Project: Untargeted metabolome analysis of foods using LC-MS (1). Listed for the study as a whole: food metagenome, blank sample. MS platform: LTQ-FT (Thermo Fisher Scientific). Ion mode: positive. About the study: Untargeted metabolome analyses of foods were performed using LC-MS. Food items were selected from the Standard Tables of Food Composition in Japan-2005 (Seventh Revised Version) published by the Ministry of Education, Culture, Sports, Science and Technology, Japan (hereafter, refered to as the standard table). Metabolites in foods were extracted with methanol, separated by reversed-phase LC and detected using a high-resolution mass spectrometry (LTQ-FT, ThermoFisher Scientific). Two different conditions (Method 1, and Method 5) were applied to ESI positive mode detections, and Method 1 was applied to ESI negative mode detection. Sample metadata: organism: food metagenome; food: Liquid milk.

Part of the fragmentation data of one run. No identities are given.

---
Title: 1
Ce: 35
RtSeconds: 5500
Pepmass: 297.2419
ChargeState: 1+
mz_array: [279.176, 261.178, 255.316, 239.249, 237.292, 221.105, 197.006, 153.062, 138.939, 123.102, 96.897]
intensity_array: [100, 3, 5, 9, 10, 5, 8, 2, 2, 3, 2]

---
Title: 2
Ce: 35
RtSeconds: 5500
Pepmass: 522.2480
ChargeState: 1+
mz_array: [505.399, 504.792, 503.347, 488.340, 231.040]
intensity_array: [74, 100, 34, 5, 2]

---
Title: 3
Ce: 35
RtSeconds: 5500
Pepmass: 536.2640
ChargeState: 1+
mz_array: [522.769, 505.230, 487.277, 468.145, 399.027, 385.125, 383.049, 265.007]
intensity_array: [3, 100, 4, 3, 5, 7, 5, 3]

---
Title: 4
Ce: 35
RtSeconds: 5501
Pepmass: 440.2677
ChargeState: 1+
mz_array: [423.276, 422.436, 386.936, 384.301, 369.365, 365.853, 357.829, 356.839, 353.110, 328.832, 325.089, 311.965, 295.354, 292.910, 209.255, 188.788, 179.066, 131.124]
intensity_array: [18, 55, 33, 36, 10, 43, 13, 75, 100, 7, 21, 12, 26, 33, 12, 36, 31, 35]

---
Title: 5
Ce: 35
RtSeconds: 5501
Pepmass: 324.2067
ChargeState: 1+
mz_array: [268.227, 212.211]
intensity_array: [100, 4]

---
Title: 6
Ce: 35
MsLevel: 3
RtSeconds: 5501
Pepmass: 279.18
mz_array: [261.322, 243.266, 237.321, 235.226, 221.275, 218.883, 215.284, 201.081, 189.180, 182.978, 177.322, 171.183, 169.086, 163.128, 161.146, 149.474, 147.195, 137.044, 134.959, 121.023, 109.116, 95.034]
intensity_array: [100, 35, 42, 27, 77, 17, 9, 9, 15, 24, 11, 8, 33, 9, 11, 18, 12, 24, 32, 19, 19, 14]

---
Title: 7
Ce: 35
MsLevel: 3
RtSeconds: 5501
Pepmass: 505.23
mz_array: [486.932, 399.174, 383.303, 381.476, 369.132, 277.671, 215.210]
intensity_array: [100, 38, 41, 42, 31, 11, 5]

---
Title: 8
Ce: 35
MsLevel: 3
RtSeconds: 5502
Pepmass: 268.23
mz_array: [252.055, 212.059]
intensity_array: [8, 100]

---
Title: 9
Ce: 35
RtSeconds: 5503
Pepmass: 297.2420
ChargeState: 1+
mz_array: [279.131, 261.158, 253.163, 239.277, 237.160, 221.258, 197.050, 171.020, 153.049, 112.964]
intensity_array: [100, 3, 3, 6, 8, 4, 6, 2, 4, 2]

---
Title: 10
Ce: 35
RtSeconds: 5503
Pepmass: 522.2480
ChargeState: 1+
mz_array: [505.128, 503.600, 491.222, 448.297, 388.138, 322.058, 135.898]
intensity_array: [100, 5, 2, 2, 3, 3, 4]

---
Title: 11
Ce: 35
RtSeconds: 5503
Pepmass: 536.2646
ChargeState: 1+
mz_array: [505.124, 487.001, 451.526, 399.277, 385.120, 263.042]
intensity_array: [100, 5, 3, 9, 11, 4]

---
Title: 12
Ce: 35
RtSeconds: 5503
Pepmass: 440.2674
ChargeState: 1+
mz_array: [424.655, 421.775, 405.089, 403.951, 398.700, 391.128, 383.275, 366.828, 357.195, 320.349, 307.369, 302.837, 281.152, 274.227, 235.248, 229.144, 173.021, 169.177, 162.870, 156.836, 145.015, 142.942]
intensity_array: [14, 100, 37, 28, 14, 32, 11, 13, 27, 15, 14, 12, 11, 14, 28, 14, 11, 18, 18, 20, 24, 27]

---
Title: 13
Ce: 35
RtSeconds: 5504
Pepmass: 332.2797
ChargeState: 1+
mz_array: [315.341, 314.076, 282.836, 278.842, 271.161, 265.112, 261.258, 239.184, 229.249, 220.086, 213.267, 197.152, 183.090, 175.169, 169.160, 165.157, 149.979, 149.157, 129.875]
intensity_array: [14, 100, 26, 46, 16, 20, 40, 11, 11, 23, 11, 11, 12, 14, 18, 15, 23, 9, 13]

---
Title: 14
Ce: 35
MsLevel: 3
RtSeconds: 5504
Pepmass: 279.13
mz_array: [261.261, 251.381, 243.237, 237.307, 221.262, 219.351, 217.354, 209.285, 203.290, 183.135, 169.174, 163.202, 151.086, 148.936, 147.274, 137.205, 123.076, 110.987, 108.866, 97.004, 95.152, 82.892]
intensity_array: [100, 29, 53, 62, 75, 11, 25, 8, 43, 39, 20, 12, 17, 8, 29, 16, 12, 9, 13, 20, 38, 13]

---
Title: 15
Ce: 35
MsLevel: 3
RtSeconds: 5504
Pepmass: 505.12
mz_array: [487.209, 399.122, 388.109, 383.258, 381.047, 369.277, 362.840, 264.905, 263.625, 262.829, 245.130, 244.321, 223.245, 215.207, 185.080, 169.012, 166.864]
intensity_array: [84, 14, 12, 100, 23, 40, 7, 16, 4, 31, 40, 4, 31, 18, 18, 4, 7]

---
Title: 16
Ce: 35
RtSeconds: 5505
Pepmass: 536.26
mz_array: [505.084, 490.417, 487.389, 476.313, 454.034, 399.097, 369.655, 265.115]
intensity_array: [100, 2, 4, 3, 2, 4, 3, 3]

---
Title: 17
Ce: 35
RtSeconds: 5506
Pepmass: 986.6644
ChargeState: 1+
mz_array: [969.428, 926.734, 924.945, 883.243, 843.487, 570.946, 528.794, 485.227, 466.928, 459.191, 377.354, 353.005]
intensity_array: [82, 51, 32, 16, 100, 27, 41, 46, 57, 38, 14, 23]

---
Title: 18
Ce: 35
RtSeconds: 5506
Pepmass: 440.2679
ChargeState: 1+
mz_array: [422.264, 404.975, 403.902, 394.427, 388.885, 387.453, 377.838, 368.064, 356.781, 355.031, 353.276, 346.076, 333.204, 324.109, 320.252, 317.999, 274.057, 257.106, 245.020, 184.908, 172.965, 148.828]
intensity_array: [100, 20, 6, 5, 5, 11, 6, 9, 8, 5, 19, 9, 10, 7, 6, 6, 8, 9, 7, 9, 14, 5]

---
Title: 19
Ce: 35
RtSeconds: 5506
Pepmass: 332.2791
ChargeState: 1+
mz_array: [315.073, 314.184, 283.239, 281.006, 279.810, 279.191, 273.147, 268.761, 260.064, 255.095, 239.100, 221.156, 203.108, 199.000, 196.131, 183.228, 172.954, 155.197, 148.890, 145.150, 141.007, 124.949]
intensity_array: [81, 59, 20, 7, 8, 100, 8, 10, 20, 10, 17, 7, 8, 13, 12, 13, 10, 28, 32, 10, 8, 7]

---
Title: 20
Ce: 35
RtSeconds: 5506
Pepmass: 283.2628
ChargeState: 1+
mz_array: [266.218, 265.260, 247.193, 237.196, 225.212, 205.173, 177.158, 169.104, 167.026, 164.960, 163.073, 155.105, 149.186, 135.083, 125.034, 121.107, 107.036, 100.994, 80.893]
intensity_array: [2, 100, 44, 2, 7, 7, 9, 4, 4, 5, 7, 4, 7, 13, 5, 10, 3, 12, 3]

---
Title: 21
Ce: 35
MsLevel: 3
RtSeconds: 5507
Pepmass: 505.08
mz_array: [487.413, 415.498, 398.919, 368.950, 262.958, 223.202, 185.120]
intensity_array: [100, 18, 6, 40, 12, 50, 18]

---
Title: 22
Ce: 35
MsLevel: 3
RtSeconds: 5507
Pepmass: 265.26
mz_array: [247.269, 223.130, 195.236, 168.873, 165.192, 161.052, 135.279, 128.049, 122.870]
intensity_array: [100, 30, 74, 55, 18, 9, 29, 39, 25]

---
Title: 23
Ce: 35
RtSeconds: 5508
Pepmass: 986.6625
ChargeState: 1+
mz_array: [969.463, 925.497, 881.165, 837.362, 686.798, 623.170, 617.050, 485.501, 353.012, 321.064, 291.322]
intensity_array: [100, 7, 6, 9, 7, 10, 15, 21, 11, 6, 22]

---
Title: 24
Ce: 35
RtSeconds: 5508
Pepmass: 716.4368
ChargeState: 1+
mz_array: [699.851, 699.219, 595.220, 558.450, 463.076, 460.688, 397.023, 311.364]
intensity_array: [3, 100, 7, 3, 7, 2, 4, 2]

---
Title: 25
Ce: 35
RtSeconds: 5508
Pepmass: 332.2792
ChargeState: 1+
mz_array: [324.083, 323.119, 315.136, 314.277, 297.043, 296.341, 291.314, 288.278, 286.309, 279.163, 276.041, 264.921, 261.311, 241.000, 235.905, 203.135, 195.150, 153.002, 134.910, 127.131, 121.163, 97.105]
intensity_array: [50, 25, 69, 51, 19, 32, 19, 38, 11, 100, 56, 24, 35, 39, 16, 18, 62, 19, 13, 22, 41, 29]

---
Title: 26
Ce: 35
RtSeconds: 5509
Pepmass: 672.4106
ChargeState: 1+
mz_array: [655.900, 655.228, 653.575, 639.876, 635.545, 610.958, 600.666, 586.562, 563.492, 551.430, 521.335, 397.385, 373.236, 353.139, 347.415, 269.194]
intensity_array: [3, 100, 13, 2, 2, 7, 2, 2, 5, 18, 3, 3, 8, 2, 3, 5]

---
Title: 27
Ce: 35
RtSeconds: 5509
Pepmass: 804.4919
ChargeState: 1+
mz_array: [787.425, 786.082, 768.370, 760.383, 732.131, 683.375, 544.640, 497.407, 460.981, 417.503, 353.203, 338.769, 321.324, 313.229, 255.115, 250.945, 249.216]
intensity_array: [100, 12, 8, 7, 4, 20, 4, 6, 17, 6, 5, 13, 8, 7, 13, 5, 5]

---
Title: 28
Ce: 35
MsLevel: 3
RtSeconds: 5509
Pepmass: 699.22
mz_array: [595.238, 541.791, 401.306, 375.158, 357.525, 252.332, 243.574]
intensity_array: [31, 89, 100, 43, 43, 13, 20]

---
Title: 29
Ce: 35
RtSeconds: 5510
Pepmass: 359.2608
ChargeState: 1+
mz_array: [341.327, 329.315, 265.197, 250.742, 247.293, 135.168, 132.886]
intensity_array: [100, 3, 16, 7, 3, 4, 5]

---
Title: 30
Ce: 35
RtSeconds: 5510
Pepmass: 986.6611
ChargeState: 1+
mz_array: [969.455, 925.325, 872.465, 832.293, 645.564, 606.102, 529.176, 485.049, 475.428, 423.477, 418.365, 397.368, 363.270, 353.174, 323.322]
intensity_array: [100, 11, 4, 31, 27, 5, 13, 4, 8, 9, 4, 13, 7, 5, 13]

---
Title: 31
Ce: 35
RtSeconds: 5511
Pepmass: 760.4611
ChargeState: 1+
mz_array: [743.263, 741.693, 725.528, 722.038, 699.274, 655.089, 641.115, 639.316, 504.989, 444.845, 417.104, 373.120, 371.254, 329.269, 265.218]
intensity_array: [100, 4, 3, 2, 2, 3, 2, 11, 3, 2, 4, 5, 2, 3, 5]

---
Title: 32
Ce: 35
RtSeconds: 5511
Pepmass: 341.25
mz_array: [341.255, 323.291, 313.361, 309.343, 305.246, 300.237, 299.260, 277.122, 247.255, 211.018, 173.086, 142.869, 135.166, 132.958, 108.903]
intensity_array: [2, 100, 3, 2, 6, 3, 3, 3, 3, 5, 3, 5, 3, 2, 2]

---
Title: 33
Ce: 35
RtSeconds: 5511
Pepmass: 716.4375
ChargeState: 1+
mz_array: [699.254, 681.091, 674.320, 669.839, 650.178, 636.326, 611.280, 588.017, 549.094, 519.919, 507.253, 460.674, 417.245, 412.195, 375.298, 313.182]
intensity_array: [100, 2, 2, 3, 2, 3, 7, 4, 5, 4, 2, 3, 2, 5, 3, 2]

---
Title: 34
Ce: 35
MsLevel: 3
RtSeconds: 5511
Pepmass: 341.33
mz_array: [323.253, 271.253, 269.166, 251.322, 247.185, 245.474, 241.395, 233.230, 231.229, 191.498, 185.026, 177.228, 173.093, 163.113, 160.988, 159.102, 148.939, 145.038, 135.234, 133.140, 120.920, 107.108]
intensity_array: [64, 16, 14, 100, 25, 6, 7, 74, 9, 12, 6, 5, 45, 9, 5, 5, 12, 24, 30, 9, 32, 11]

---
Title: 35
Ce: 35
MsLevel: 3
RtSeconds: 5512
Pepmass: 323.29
mz_array: [321.254, 305.210, 303.223, 295.153, 265.295, 245.034, 239.043, 231.325, 202.976, 197.215, 195.244, 185.337, 183.097, 171.129, 168.914, 167.241, 161.036, 154.990, 145.146, 124.943, 102.994, 95.248]
intensity_array: [12, 100, 13, 27, 8, 10, 7, 7, 6, 9, 5, 9, 27, 18, 33, 6, 5, 14, 7, 10, 12, 10]

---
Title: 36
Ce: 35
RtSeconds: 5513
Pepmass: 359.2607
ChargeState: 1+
mz_array: [341.409, 331.308, 323.741, 315.103, 251.134, 247.270, 210.937, 187.071, 151.042]
intensity_array: [100, 4, 6, 10, 36, 6, 4, 5, 8]

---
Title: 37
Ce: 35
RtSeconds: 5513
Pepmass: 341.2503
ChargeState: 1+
mz_array: [323.281, 305.065, 299.308, 295.225, 279.126, 247.249, 210.797, 187.120, 181.183, 173.048, 157.040, 149.185]
intensity_array: [100, 6, 3, 6, 2, 2, 2, 8, 3, 2, 4, 3]

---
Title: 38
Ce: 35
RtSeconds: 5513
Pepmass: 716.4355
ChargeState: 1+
mz_array: [700.159, 699.363, 698.582, 655.315, 595.114, 491.215, 445.237, 401.360, 373.240, 309.273, 253.186, 248.911, 205.117]
intensity_array: [2, 100, 7, 2, 17, 4, 3, 3, 3, 3, 3, 3, 6]

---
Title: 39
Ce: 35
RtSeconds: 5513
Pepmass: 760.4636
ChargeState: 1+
mz_array: [743.425, 742.777, 741.806, 699.405, 639.347, 562.582, 551.244, 548.987, 504.940, 445.671, 397.000, 314.065, 279.089]
intensity_array: [100, 42, 26, 3, 34, 6, 11, 15, 6, 5, 5, 5, 4]

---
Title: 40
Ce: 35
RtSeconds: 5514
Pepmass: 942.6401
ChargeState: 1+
mz_array: [925.470, 881.696, 799.405, 781.454, 607.395, 596.432, 529.343, 528.612, 525.406, 484.742, 397.016, 353.089, 343.123, 334.977, 299.114]
intensity_array: [100, 3, 4, 3, 12, 6, 11, 21, 10, 13, 6, 7, 10, 13, 7]

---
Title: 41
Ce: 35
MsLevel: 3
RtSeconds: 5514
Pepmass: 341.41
mz_array: [323.145, 305.325, 273.323, 251.252, 247.152, 243.457, 233.234, 214.959, 173.076, 159.059, 157.029, 151.199, 145.029, 129.081, 109.094, 105.179]
intensity_array: [36, 14, 25, 98, 69, 50, 100, 16, 12, 17, 55, 29, 9, 15, 14, 14]

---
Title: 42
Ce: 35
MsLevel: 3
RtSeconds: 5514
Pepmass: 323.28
mz_array: [305.213, 295.410, 287.323, 281.142, 279.344, 277.314, 251.932, 245.283, 241.051, 219.204, 211.094, 197.048, 193.544, 182.988, 171.016, 169.041, 166.937, 145.156, 141.074, 131.007, 104.898, 93.094]
intensity_array: [100, 40, 28, 14, 16, 17, 12, 19, 10, 8, 10, 26, 11, 41, 31, 22, 13, 10, 9, 13, 19, 12]

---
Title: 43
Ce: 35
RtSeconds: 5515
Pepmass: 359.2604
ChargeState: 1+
mz_array: [341.319, 323.368, 265.319, 251.235, 247.218, 190.978, 187.196, 133.053]
intensity_array: [100, 5, 11, 19, 4, 3, 4, 3]

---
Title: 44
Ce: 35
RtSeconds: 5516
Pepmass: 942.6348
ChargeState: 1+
mz_array: [925.567, 896.251, 837.713, 544.697, 402.705]
intensity_array: [91, 100, 54, 27, 66]

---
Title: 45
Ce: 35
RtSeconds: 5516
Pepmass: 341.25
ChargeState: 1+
mz_array: [323.280, 305.161, 299.345, 295.193, 291.991, 173.008, 169.076, 159.110, 142.888, 107.005]
intensity_array: [100, 4, 4, 2, 2, 2, 4, 4, 3, 3]

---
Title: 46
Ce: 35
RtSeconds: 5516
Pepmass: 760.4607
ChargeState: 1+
mz_array: [744.022, 743.267, 741.953, 716.118, 714.151, 699.337, 655.531, 639.173, 637.241, 611.537, 551.470, 507.493, 505.144, 491.145, 374.957, 373.359, 353.300, 323.284, 313.383, 297.229, 269.320, 225.081]
intensity_array: [4, 100, 10, 8, 9, 4, 11, 16, 6, 4, 10, 5, 3, 7, 6, 4, 7, 10, 8, 3, 5, 6]

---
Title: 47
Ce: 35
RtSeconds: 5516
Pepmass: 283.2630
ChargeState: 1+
mz_array: [266.277, 265.295, 251.041, 248.285, 247.257, 241.299, 239.194, 227.211, 225.135, 176.862, 173.129, 169.093, 149.885, 149.107, 135.137, 132.980, 123.164, 115.062, 101.062, 94.969, 83.000]
intensity_array: [4, 100, 2, 4, 33, 2, 5, 4, 13, 3, 2, 6, 3, 11, 3, 2, 8, 2, 5, 2, 3]

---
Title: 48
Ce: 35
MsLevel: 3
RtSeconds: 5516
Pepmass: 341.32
mz_array: [323.237, 303.363, 299.524, 275.279, 251.410, 247.241, 233.461, 231.224, 227.199, 204.639, 200.849, 185.222, 178.906, 173.216, 171.147, 163.157, 161.249, 158.962, 149.043, 144.971, 132.912, 121.144]
intensity_array: [100, 3, 11, 5, 56, 12, 37, 6, 8, 14, 6, 3, 14, 20, 4, 24, 9, 7, 15, 6, 20, 30]

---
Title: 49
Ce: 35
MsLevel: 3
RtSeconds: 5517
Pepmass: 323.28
mz_array: [305.424, 295.232, 286.911, 281.138, 275.380, 257.461, 221.265, 217.162, 211.279, 197.209, 183.123, 179.017, 175.172, 151.147, 143.120, 141.068, 135.044, 120.888]
intensity_array: [100, 57, 40, 35, 58, 67, 26, 30, 18, 26, 21, 61, 64, 26, 12, 18, 29, 34]

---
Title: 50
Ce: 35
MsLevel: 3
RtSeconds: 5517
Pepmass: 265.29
mz_array: [247.362, 223.320, 221.390, 207.067, 189.328, 181.086, 179.256, 169.170, 165.006, 149.197, 147.020, 145.312, 134.905, 125.173, 123.022, 114.988, 110.841]
intensity_array: [100, 13, 14, 9, 24, 4, 13, 10, 4, 6, 6, 6, 6, 3, 2, 7, 9]

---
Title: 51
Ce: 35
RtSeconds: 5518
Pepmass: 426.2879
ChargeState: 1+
mz_array: [409.087, 408.298, 397.844, 390.366, 369.808, 347.003, 336.029, 301.732, 298.151, 263.275, 154.945, 150.970]
intensity_array: [100, 73, 28, 30, 40, 50, 93, 63, 75, 30, 46, 50]

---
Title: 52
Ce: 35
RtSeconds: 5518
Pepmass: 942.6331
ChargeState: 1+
mz_array: [925.549, 903.799, 455.587, 322.253, 289.574]
intensity_array: [99, 100, 43, 18, 15]

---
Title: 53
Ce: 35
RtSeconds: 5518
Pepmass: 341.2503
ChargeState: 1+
mz_array: [325.385, 312.150, 307.112, 297.292, 273.170, 239.104, 229.042, 179.134, 175.221, 170.114]
intensity_array: [100, 7, 4, 8, 12, 6, 3, 5, 4, 3]

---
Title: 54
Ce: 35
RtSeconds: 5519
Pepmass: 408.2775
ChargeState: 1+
mz_array: [391.154, 380.830, 377.457, 373.453, 367.242, 359.191, 341.242, 338.309, 336.293, 313.228, 286.855, 271.009, 265.235, 256.061, 225.064]
intensity_array: [91, 55, 94, 45, 50, 81, 38, 18, 11, 17, 93, 72, 48, 53, 100]

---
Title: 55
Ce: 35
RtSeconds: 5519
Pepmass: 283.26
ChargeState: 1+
mz_array: [265.080, 247.266, 237.000, 224.960, 223.031, 147.063, 100.949]
intensity_array: [60, 100, 15, 35, 6, 8, 38]

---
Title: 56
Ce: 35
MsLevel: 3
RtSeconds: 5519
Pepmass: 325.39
mz_array: [279.178, 249.559, 247.262, 225.436, 171.217, 157.280]
intensity_array: [53, 100, 54, 85, 66, 49]

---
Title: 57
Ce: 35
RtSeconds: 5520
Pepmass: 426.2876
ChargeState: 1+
mz_array: [409.111, 408.201, 396.251, 391.471, 354.091, 344.298, 337.396, 336.180, 305.361, 183.012, 154.861]
intensity_array: [23, 100, 42, 31, 14, 46, 13, 94, 57, 21, 13]

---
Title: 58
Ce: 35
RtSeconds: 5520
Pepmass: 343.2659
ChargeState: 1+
mz_array: [325.902, 325.293, 301.237, 255.319, 216.951, 183.114, 161.034, 154.860, 137.133, 123.142, 111.044, 109.075, 102.848]
intensity_array: [5, 100, 14, 12, 15, 4, 14, 3, 3, 7, 5, 9, 4]

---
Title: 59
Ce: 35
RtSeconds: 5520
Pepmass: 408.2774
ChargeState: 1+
mz_array: [390.322, 377.086, 373.261, 372.359, 367.224, 362.249, 359.119, 328.308, 322.115, 314.230, 286.859, 268.198, 265.297, 195.116, 172.845, 166.953, 161.068, 157.118, 142.849, 136.871, 132.951]
intensity_array: [24, 14, 21, 24, 50, 27, 100, 29, 9, 21, 59, 23, 20, 5, 7, 4, 22, 16, 12, 18, 10]

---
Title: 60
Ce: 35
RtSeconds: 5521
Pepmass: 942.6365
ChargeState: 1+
mz_array: [926.424, 882.298, 871.891, 837.962, 797.182, 538.479, 513.278, 485.066, 398.057, 356.215, 319.103, 308.886, 291.123, 280.302, 273.958]
intensity_array: [100, 4, 10, 3, 3, 4, 6, 5, 5, 12, 8, 3, 15, 4, 5]
